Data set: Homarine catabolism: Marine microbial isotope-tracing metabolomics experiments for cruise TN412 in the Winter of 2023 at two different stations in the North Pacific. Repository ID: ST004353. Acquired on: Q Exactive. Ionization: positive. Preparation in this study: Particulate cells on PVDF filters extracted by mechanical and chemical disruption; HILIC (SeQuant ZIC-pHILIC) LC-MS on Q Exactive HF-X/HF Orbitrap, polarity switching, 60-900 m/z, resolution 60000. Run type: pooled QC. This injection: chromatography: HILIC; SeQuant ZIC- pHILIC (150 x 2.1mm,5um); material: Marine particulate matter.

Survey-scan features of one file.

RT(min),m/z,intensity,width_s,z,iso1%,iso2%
24.92,435.856,1.3e6,9,-,-,-
24.92,475.874,9.5e5,9,-,-,-
24.92,466.858,8.4e5,11,-,-,-
24.92,833.784,8.0e5,11,-,-,-
24.92,360.878,7.9e5,14,-,-,-
24.92,717.834,7.5e5,10,-,-,-
24.92,413.860,6.1e5,11,-,-,-
24.92,728.322,5.4e5,11,2,72,-
24.92,664.349,5.4e5,4,-,-,-
24.92,826.740,5.2e5,8,-,-,-
24.92,403.886,4.8e5,14,-,-,-
24.92,764.739,4.7e5,9,-,-,-
24.92,644.341,4.7e5,14,2,63,-
24.92,605.793,4.0e5,8,-,-,-
24.94,62.982,3.1e7,20,-,-,-
24.94,340.882,2.5e7,17,1,4,2
24.94,517.865,1.6e6,14,-,-,-
24.94,675.341,8.1e5,10,2,80,-
24.94,444.874,7.4e5,13,-,-,-
24.94,854.296,5.1e5,10,-,-,-
